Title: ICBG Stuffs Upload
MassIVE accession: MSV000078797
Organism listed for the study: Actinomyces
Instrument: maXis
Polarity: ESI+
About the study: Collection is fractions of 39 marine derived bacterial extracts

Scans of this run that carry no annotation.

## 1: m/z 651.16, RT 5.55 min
m/z 76.07 527 | 133.09 839 | 142.04 527 | 145.02 884 | 147.11 759 | 151.08 527 | 163.76 581 | 173.12 554 | 187.12 902 | 193.77 562 | 195.11 652 | 199.09 688 | 202.62 536 | 247.08 723 | 291.12 893 | 293.65 544 | 301.16 1000 | 337.17 571 | 390.23 804 | 392.81 581 | 407.55 536 | 441.25 634 | 441.76 625 | 490.63 536 | 492.81 562 | 548.80 536 | 550.97 544 | 551.31 821 | 618.14 536 | 625.37 1000 | 630.59 536 | 634.62 661 | 634.90 562 | 635.57 607 | 641.38 554 | 641.77 571

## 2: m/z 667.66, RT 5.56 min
m/z 58.99 177 | 102.07 189 | 113.06 207 | 133.73 180 | 168.76 174 | 188.08 180 | 191.11 177 | 235.16 231 | 253.13 219 | 274.14 177 | 290.18 183 | 319.05 189 | 326.20 177 | 375.20 222 | 396.23 192 | 420.23 174 | 487.64 174 | 509.29 216 | 517.63 180 | 522.31 240 | 595.00 195 | 600.74 222 | 611.36 207 | 634.86 231 | 635.98 177 | 638.40 260 | 641.36 189 | 642.73 251 | 649.38 177 | 655.38 204 | 655.80 192 | 655.99 180 | 664.64 186 | 667.39 198 | 667.65 1000 | 667.90 275

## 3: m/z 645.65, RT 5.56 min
m/z 60.24 290 | 69.00 313 | 109.07 530 | 146.10 295 | 162.09 304 | 168.11 336 | 171.10 300 | 174.76 309 | 177.11 668 | 198.11 309 | 201.78 290 | 202.09 323 | 219.14 295 | 224.13 318 | 246.12 323 | 247.09 359 | 253.16 318 | 262.36 318 | 317.15 309 | 329.18 295 | 379.19 373 | 447.24 346 | 521.12 309 | 551.98 313 | 565.14 318 | 583.34 295 | 591.36 300 | 591.54 295 | 605.59 304 | 612.61 318 | 642.72 1000 | 643.06 410 | 643.40 664 | 645.38 834 | 645.63 392 | 645.89 608

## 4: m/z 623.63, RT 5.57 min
m/z 110.09 332 | 112.80 352 | 121.73 416 | 133.08 1000 | 143.09 609 | 151.09 337 | 153.75 327 | 158.09 421 | 163.03 797 | 165.60 327 | 173.11 416 | 177.12 416 | 180.11 317 | 197.13 327 | 233.88 346 | 243.12 401 | 421.25 376 | 451.92 342 | 458.58 317 | 461.26 337 | 526.67 470 | 537.31 421 | 570.32 337 | 573.33 480 | 592.85 312 | 596.83 312 | 607.33 317 | 611.79 386 | 611.92 386 | 617.35 460 | 620.38 639 | 620.56 342 | 623.37 510 | 623.43 426 | 623.62 906 | 623.66 322

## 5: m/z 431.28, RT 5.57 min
m/z 48.41 178 | 115.05 107 | 127.34 158 | 140.99 158 | 143.07 211 | 145.13 131 | 159.12 117 | 165.03 121 | 177.04 138 | 183.08 148 | 198.95 134 | 201.08 174 | 207.06 134 | 257.87 151 | 258.03 164 | 267.06 144 | 271.05 164 | 286.89 107 | 306.13 111 | 308.16 144 | 310.19 174 | 312.49 141 | 316.84 124 | 320.21 134 | 354.87 121 | 358.05 128 | 389.93 107 | 391.99 121 | 411.24 168 | 412.22 148 | 424.25 124 | 429.18 138 | 429.25 154 | 431.28 1000 | 431.37 134 | 431.60 117

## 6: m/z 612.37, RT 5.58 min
m/z 103.08 256 | 116.08 337 | 131.07 235 | 133.09 431 | 163.03 256 | 166.09 368 | 173.10 326 | 177.11 239 | 215.63 228 | 219.09 235 | 237.10 628 | 245.13 228 | 247.08 256 | 279.14 225 | 305.13 284 | 327.19 351 | 345.20 274 | 363.21 410 | 380.54 249 | 441.26 228 | 491.28 253 | 511.44 232 | 516.63 228 | 533.09 253 | 557.47 256 | 561.01 232 | 572.34 256 | 575.56 235 | 579.34 270 | 600.69 228 | 601.36 235 | 603.36 228 | 609.49 242 | 610.33 235 | 612.36 653 | 612.62 1000

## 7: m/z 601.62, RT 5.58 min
m/z 101.06 418 | 102.07 438 | 108.04 425 | 124.08 671 | 131.10 418 | 133.09 938 | 147.10 603 | 158.09 733 | 166.08 425 | 175.11 425 | 179.75 473 | 181.41 431 | 191.13 609 | 194.11 438 | 199.09 459 | 205.14 603 | 217.13 473 | 253.15 452 | 287.15 527 | 369.20 425 | 433.68 466 | 451.27 493 | 456.78 452 | 480.30 431 | 491.29 507 | 543.30 500 | 550.32 500 | 553.80 603 | 556.66 466 | 570.70 548 | 585.94 445 | 599.02 863 | 601.36 884 | 601.60 1000 | 601.85 747

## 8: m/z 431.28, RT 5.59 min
m/z 101.01 459 | 121.87 367 | 124.07 521 | 128.06 459 | 133.09 439 | 159.11 408 | 163.02 602 | 173.13 337 | 180.91 408 | 182.99 388 | 183.07 439 | 192.12 377 | 218.92 500 | 220.09 602 | 221.06 398 | 221.09 357 | 224.89 500 | 237.11 367 | 239.11 439 | 289.06 347 | 306.11 388 | 307.03 357 | 309.08 337 | 310.89 500 | 314.87 521 | 316.88 531 | 343.18 521 | 374.92 418 | 397.00 347 | 397.15 398 | 398.17 521 | 409.20 541 | 409.24 398 | 429.25 521 | 431.18 531 | 431.28 1000

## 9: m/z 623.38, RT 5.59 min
m/z 125.09 426 | 131.09 511 | 139.43 483 | 146.09 461 | 155.08 454 | 164.77 475 | 165.10 454 | 181.10 433 | 188.76 447 | 189.07 440 | 210.12 461 | 245.15 447 | 257.14 504 | 291.11 617 | 386.23 440 | 404.22 681 | 432.25 433 | 460.02 504 | 463.60 454 | 467.93 475 | 468.90 440 | 472.78 440 | 539.30 688 | 558.92 447 | 570.17 447 | 572.27 490 | 590.34 440 | 596.74 454 | 611.95 475 | 612.88 447 | 621.77 454 | 623.04 433 | 623.31 433 | 623.35 830 | 623.55 490 | 623.62 1000

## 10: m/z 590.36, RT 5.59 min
m/z 131.09 278 | 133.08 890 | 143.58 282 | 144.06 282 | 146.09 445 | 147.10 493 | 151.09 709 | 168.43 330 | 169.09 344 | 173.10 269 | 177.11 533 | 189.44 278 | 195.09 440 | 203.05 278 | 216.12 278 | 220.46 300 | 234.09 282 | 239.14 273 | 275.13 273 | 277.50 313 | 291.11 458 | 389.21 339 | 407.22 278 | 413.92 291 | 447.25 330 | 454.27 476 | 472.94 304 | 536.35 269 | 570.04 278 | 575.54 286 | 581.31 286 | 583.33 366 | 586.17 278 | 588.85 414 | 590.35 454 | 590.60 1000

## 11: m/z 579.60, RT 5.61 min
m/z 133.09 721 | 136.07 549 | 152.71 541 | 153.09 541 | 158.09 622 | 160.08 567 | 170.09 712 | 196.44 604 | 199.10 802 | 200.13 549 | 201.06 775 | 209.13 577 | 212.43 541 | 227.61 585 | 233.06 585 | 236.47 559 | 247.09 640 | 269.64 559 | 308.16 567 | 359.22 549 | 367.65 595 | 421.25 604 | 445.28 541 | 475.25 559 | 477.30 631 | 506.34 640 | 524.30 604 | 567.92 577 | 568.53 567 | 576.74 703 | 577.12 613 | 578.08 631 | 579.35 622 | 579.60 1000 | 579.85 604

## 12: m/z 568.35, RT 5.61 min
m/z 97.58 381 | 101.06 524 | 120.64 360 | 133.08 1000 | 133.10 444 | 145.01 423 | 151.08 651 | 152.09 344 | 163.59 339 | 166.09 450 | 177.11 793 | 180.10 519 | 189.04 397 | 202.60 354 | 259.15 344 | 293.16 360 | 349.19 344 | 365.54 386 | 369.89 349 | 375.20 444 | 418.50 360 | 427.57 360 | 455.29 360 | 500.78 476 | 503.05 428 | 506.70 381 | 509.28 349 | 544.57 402 | 566.29 360 | 568.24 344 | 568.33 688 | 568.58 852
